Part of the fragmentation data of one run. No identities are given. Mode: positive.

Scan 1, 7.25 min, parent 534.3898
|mz|Relative intensity %|
|---:|---:|
|86.0911|15.0|
|98.9817|15.2|
|104.1051|87.2|
|105.9778|17.6|
|124.9961|14.8|
|184.0719|100.0|
|185.0806|15.0|
|195.0006|32.6|
|203.1791|14.8|
|241.0573|15.5|
|339.2867|15.5|
|365.3095|35.2|
|441.2506|19.5|
|534.3948|49.3|

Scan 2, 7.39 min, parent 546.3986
|mz|Relative intensity %|
|---:|---:|
|86.0938|10.2|
|104.1054|30.7|
|133.0861|16.1|
|146.9796|12.0|
|163.1124|9.1|
|165.0910|8.3|
|184.0711|8.0|
|247.2074|18.9|
|291.2286|21.6|
|341.3039|23.6|
|443.2432|10.1|
|461.2643|6.7|
|487.2794|100.0|
|488.2849|26.1|

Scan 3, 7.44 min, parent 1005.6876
|mz|Relative intensity %|
|---:|---:|
|55.0845|6.1|
|120.0846|6.0|
|184.0743|5.4|
|449.2809|6.0|
|460.7975|5.0|
|524.3727|100.0|
|524.9345|5.2|
|525.3723|37.0|
|526.3758|8.1|
|546.3530|22.5|
|546.4377|5.3|
|547.3577|7.6|
|697.4586|5.7|
|1003.9236|6.5|

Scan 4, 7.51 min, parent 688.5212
|mz|Relative intensity %|
|---:|---:|
|89.0572|26.6|
|103.0374|17.0|
|133.0854|100.0|
|169.1975|18.1|
|177.1093|19.7|
|184.0718|61.3|
|204.0928|16.8|
|214.2203|16.3|
|331.0547|15.9|
|451.3743|15.2|
|487.2828|21.9|
|546.3467|15.2|
|672.4926|17.7|
|688.5145|17.0|

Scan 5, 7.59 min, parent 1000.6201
|mz|Relative intensity %|
|---:|---:|
|145.9952|7.7|
|184.0766|7.4|
|445.2922|6.9|
|488.3109|65.1|
|488.4230|8.0|
|489.3073|21.4|
|532.3793|9.4|
|535.3012|100.0|
|535.3746|8.6|
|536.3022|47.6|
|537.3047|9.4|
|550.3842|9.1|
|648.8053|6.6|
|866.5359|6.7|

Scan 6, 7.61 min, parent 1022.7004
|mz|Relative intensity %|
|---:|---:|
|155.0064|3.4|
|247.0569|5.1|
|341.3052|100.0|
|342.3091|14.6|
|421.2637|4.5|
|477.3001|23.3|
|478.2983|4.4|
|495.3056|15.8|
|496.3083|4.4|
|508.3755|5.1|
|510.3924|27.4|
|511.3951|6.4|
|513.3152|4.6|
|557.2828|4.1|

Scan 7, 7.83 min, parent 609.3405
|mz|Relative intensity %|
|---:|---:|
|173.0176|7.0|
|175.1052|7.0|
|177.1216|5.6|
|178.1322|7.1|
|208.1050|5.5|
|210.9652|5.7|
|233.1452|5.7|
|238.0054|6.5|
|301.1393|6.9|
|419.0038|5.8|
|467.3618|5.9|
|471.2115|7.1|
|607.2745|6.5|
|609.3425|100.0|

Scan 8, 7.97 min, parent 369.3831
|mz|Relative intensity %|
|---:|---:|
|85.0980|13.2|
|93.0664|11.4|
|109.0946|13.2|
|111.1158|12.8|
|121.1083|12.0|
|136.1070|11.8|
|142.0780|9.4|
|184.0713|9.4|
|200.1305|12.8|
|263.1328|11.6|
|324.3239|100.0|
|325.3307|24.6|
|337.2790|9.8|
|369.3808|18.1|

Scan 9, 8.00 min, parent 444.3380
|mz|Relative intensity %|
|---:|---:|
|86.0930|19.8|
|121.1018|19.2|
|135.0007|14.3|
|138.0621|17.7|
|148.0441|13.7|
|252.9977|13.4|
|262.1310|14.9|
|274.9254|12.5|
|309.7229|12.5|
|323.2988|21.0|
|343.1013|18.9|
|350.8251|15.9|
|365.8155|13.1|
|444.3422|100.0|

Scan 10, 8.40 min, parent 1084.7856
|mz|Relative intensity %|
|---:|---:|
|146.9886|5.3|
|426.3303|6.3|
|442.1618|6.2|
|491.1895|5.4|
|579.5572|5.7|
|580.5195|6.5|
|697.4676|8.9|
|697.4864|8.3|
|754.5297|18.5|
|756.5502|100.0|
|757.5520|41.8|
|757.6384|6.0|
|758.5546|24.8|
|783.5580|5.9|

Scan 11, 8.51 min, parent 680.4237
|mz|Relative intensity %|
|---:|---:|
|55.0712|2.8|
|87.0400|3.3|
|184.0727|16.6|
|220.1819|2.9|
|295.0401|3.2|
|323.1807|2.6|
|345.6837|2.8|
|495.2762|3.3|
|547.3345|3.0|
|665.3715|3.1|
|670.4214|3.0|
|677.4145|5.3|
|678.4761|2.8|
|680.4205|100.0|

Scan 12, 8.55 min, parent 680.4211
|mz|Relative intensity %|
|---:|---:|
|109.1009|7.9|
|184.0720|76.6|
|185.0746|13.0|
|185.1139|9.5|
|215.0968|9.0|
|255.2508|9.8|
|307.2650|8.7|
|321.2577|7.8|
|325.2121|12.6|
|374.1508|8.2|
|551.3370|12.7|
|607.4089|18.4|
|677.4292|7.9|
|680.4208|100.0|

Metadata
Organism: Homo sapiens
Acquired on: maXis
Sample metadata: material: sputum; time: day -66; method: maXis; clinical group: non-cystic fibrosis
Study: Rapid Response non-CF1
